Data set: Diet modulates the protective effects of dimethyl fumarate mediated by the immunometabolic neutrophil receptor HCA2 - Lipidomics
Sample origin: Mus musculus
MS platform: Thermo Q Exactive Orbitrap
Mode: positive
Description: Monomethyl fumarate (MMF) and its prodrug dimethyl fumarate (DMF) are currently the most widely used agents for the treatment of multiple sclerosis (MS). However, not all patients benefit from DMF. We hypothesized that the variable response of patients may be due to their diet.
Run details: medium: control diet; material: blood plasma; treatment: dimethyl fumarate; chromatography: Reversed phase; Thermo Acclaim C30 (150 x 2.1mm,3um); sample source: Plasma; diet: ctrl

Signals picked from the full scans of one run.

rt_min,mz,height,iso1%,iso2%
5.94,822.2936,5.7e5,62,-
5.94,800.2805,5.1e5,61,-
5.94,833.2998,4.9e5,82,-
5.94,778.2675,4.2e5,-,-
5.94,778.5179,3.6e5,-,-
5.94,866.5704,3.6e5,-,-
5.94,1046.0191,3.6e5,142,-
5.94,822.0422,3.3e5,114,-
5.94,995.6202,2.4e5,-,-
5.94,597.4121,2.3e5,-,-
5.97,1060.6954,3.2e5,-,-
5.97,789.0226,2.7e5,-,-
6.00,508.4573,2.0e5,-,-
6.03,778.0161,2.8e5,-,-
6.03,801.5382,2.2e5,-,-
6.03,1062.3727,2.1e5,-,-
6.06,632.4657,4.4e5,36,-
6.06,767.7633,2.0e5,-,-
6.08,822.5657,7.0e5,61,-
6.08,789.2741,5.0e5,-,-
6.08,1061.0296,3.8e5,-,-
6.08,756.2548,3.0e5,49,-
6.11,1016.6688,5.2e5,164,-
6.11,1031.3442,4.5e5,154,-
6.11,801.0352,2.5e5,-,-
6.11,779.0219,2.2e5,-,-
6.14,780.5545,7.4e5,41,-
6.14,988.3227,6.1e5,-,-
6.14,1046.6886,5.1e5,59,14
6.14,789.5251,4.6e5,60,-
6.14,475.2977,3.2e5,-,-
6.14,1047.0236,2.8e5,99,-
6.14,756.0032,2.0e5,-,-
6.14,978.6465,2.0e5,-,-
6.17,987.3186,6.8e5,169,-
6.17,789.7760,3.0e5,42,-
6.17,745.2481,2.5e5,-,-
6.19,993.6571,2.1e5,42,-
6.22,1001.9946,6.3e5,147,-
6.22,767.0099,2.7e5,106,-
6.24,987.9881,1.0e6,51,-
6.24,973.3130,9.7e5,-,-
6.24,625.3693,7.7e5,37,-
6.24,776.5804,7.7e5,44,12
6.24,972.6433,7.5e5,89,-
6.24,988.6595,5.4e5,96,-
6.24,661.5287,3.5e5,40,-
6.24,598.4321,2.7e5,38,-
6.24,756.5061,2.6e5,50,-
6.24,778.7694,2.5e5,-,-
6.24,405.3727,2.0e5,-,-
6.24,978.9823,2.0e5,-,-
6.27,774.5656,1.0e6,47,-
6.27,606.4768,4.9e5,37,-
6.27,650.4409,2.4e5,-,-
6.27,628.4588,2.1e5,-,-
6.31,972.9784,1.2e6,48,20
6.31,852.5551,8.5e5,54,-
6.31,957.9680,7.6e5,146,-
6.31,989.6674,2.5e5,-,-
6.31,784.5850,2.3e5,45,-
6.31,806.5738,1.9e5,-,-
6.31,750.5653,1.9e5,-,-
6.34,585.4130,9.8e5,35,-
6.34,943.2932,7.4e5,139,-
6.34,914.2768,7.0e5,-,-
6.34,725.5603,5.2e5,47,-
6.34,974.3211,5.1e5,91,-
6.34,699.5446,2.0e5,44,-
6.34,745.4992,1.9e5,39,-
6.34,934.9576,1.9e5,44,-
6.38,928.6172,6.0e5,150,-
6.38,686.1832,5.4e5,65,49
6.38,899.2663,4.4e5,-,-
6.41,1138.7577,8.5e5,82,32
6.41,1159.6872,7.2e5,73,31
6.41,1143.7127,5.3e5,72,33
6.41,752.5239,5.3e5,43,-
6.41,597.4132,3.3e5,-,-
6.41,1358.7821,3.0e5,72,-
6.41,1380.7634,2.0e5,61,-
6.44,691.5395,5.7e5,46,-
6.44,640.4560,2.4e5,38,-
6.46,913.9421,4.8e5,69,-
6.46,655.4918,2.9e5,42,-
6.46,945.3063,2.8e5,-,-
6.48,899.6011,5.2e5,40,-
6.48,626.2164,3.0e5,52,42
6.48,856.5140,3.0e5,54,19
6.48,847.6912,2.4e5,49,-
6.48,915.9553,1.9e5,-,-
6.51,914.6108,5.7e5,40,10
6.51,576.4662,4.2e5,37,-
6.51,620.4304,3.1e5,31,-
6.51,930.6310,2.6e5,-,-
6.51,687.5445,2.2e5,50,-
6.51,598.4484,1.9e5,36,-
6.53,800.5799,5.9e5,-,-
6.53,915.2826,3.0e5,33,-
6.59,828.5549,3.9e6,54,-
6.59,592.4708,7.5e5,36,-
6.59,850.5372,5.7e5,45,-
6.59,885.2598,3.6e5,-,-
6.59,884.5902,3.0e5,72,-
6.59,900.2704,2.6e5,52,-
6.61,899.9357,4.4e5,38,-
6.61,870.2497,3.2e5,-,-
6.64,594.4498,2.3e6,34,7
6.64,616.4319,5.3e5,32,-
6.66,717.5551,2.0e6,43,11
6.66,739.5370,5.5e5,44,-
6.66,567.4388,3.0e5,39,-
6.68,884.9253,4.5e5,37,12
6.68,620.4920,4.4e5,-,-
6.71,566.4546,1.3e6,30,6
6.71,1261.7640,3.5e5,68,-
6.71,1283.7457,2.1e5,65,30
6.71,588.4364,2.0e5,39,-
6.75,469.3288,1.3e6,32,-
6.75,447.3449,3.7e5,28,-
6.77,878.5700,3.7e6,60,19
6.77,728.5231,7.5e5,44,12
6.77,900.5528,5.3e5,59,18
6.77,801.5861,3.7e5,-,-
6.79,832.5125,4.6e5,59,20
6.82,870.5838,2.6e5,45,20
6.82,693.5277,1.9e5,49,-
6.84,599.4278,1.4e6,37,8
6.84,802.5949,8.0e5,47,-
6.84,824.5780,5.1e5,-,-
6.84,806.8856,3.0e5,85,-
6.84,869.9147,2.5e5,-,-
6.84,855.9066,2.5e5,-,-
6.84,1001.6865,2.3e5,100,-
6.84,1176.8702,2.0e5,-,-
6.84,640.4549,1.9e5,-,-
6.88,817.6417,3.9e5,49,-
6.91,675.5430,9.7e6,41,10
6.91,697.5250,3.9e6,37,8
6.91,772.5487,1.3e6,49,-
6.91,512.4668,4.5e5,32,-
6.91,765.5128,3.7e5,-,-
6.91,794.5305,3.4e5,66,-
6.91,791.8754,3.0e5,-,-
6.91,979.6727,2.2e5,-,-
6.91,469.3644,2.0e5,35,-
6.91,905.5121,1.9e5,-,-
6.95,800.5192,2.5e6,48,-
6.95,868.5069,4.7e5,48,-
6.95,901.4835,3.5e5,46,-
6.95,879.4981,2.7e5,-,-
6.95,808.5842,2.5e5,-,-
6.98,810.5281,4.6e5,-,-
6.98,788.5464,4.4e5,-,-
6.98,823.5669,4.3e5,-,-
6.98,598.4902,3.8e5,-,-
6.98,874.5428,3.6e5,-,-
6.98,1535.8729,2.5e5,-,-
6.98,1518.8483,2.1e5,-,-
6.98,837.5389,2.0e5,-,-
7.01,870.5215,2.7e6,46,15
7.01,1210.8107,2.6e6,81,35
7.01,1215.7663,1.8e6,80,31
7.01,1231.7399,8.3e5,91,-
7.01,777.2004,4.7e5,49,-
7.01,938.5099,4.6e5,47,-
7.01,860.4934,3.2e5,-,-
7.01,1006.4971,3.0e5,60,-
7.01,887.5109,3.0e5,54,-
7.01,958.1588,3.0e5,-,-
7.01,839.5998,2.5e5,-,-
7.01,980.1731,2.5e5,-,-
7.01,1253.8334,2.3e5,-,-
7.01,884.5350,2.0e5,-,-
7.04,1394.7746,6.6e6,73,32
7.04,1389.8194,4.4e6,78,31
7.04,608.4636,2.8e6,34,-
7.04,599.5020,1.3e6,50,-
7.04,1416.7558,1.1e6,76,-
7.04,678.5060,8.2e5,41,-
7.04,630.4456,7.6e5,-,-
7.04,818.5078,7.4e5,45,-
7.04,780.6271,6.7e5,-,-
7.04,719.8732,6.3e5,71,-
7.04,777.8700,5.9e5,-,-
7.04,1484.7443,5.4e5,65,-
7.04,792.2099,4.4e5,-,-
7.04,1996.3076,4.2e5,-,-
7.04,1584.0891,3.8e5,-,-
7.04,881.5130,3.7e5,62,-
7.04,1354.7851,2.9e5,-,-
7.04,863.5997,2.6e5,-,-
7.04,521.3800,2.6e5,-,-
7.04,1031.4976,2.4e5,-,-
7.04,903.4936,2.1e5,-,-
7.08,705.5522,3.9e6,40,-
7.08,894.5215,2.3e6,55,-
7.08,944.5375,1.3e6,56,16
7.08,727.5345,9.4e5,-,-
7.08,842.5083,7.6e5,59,-
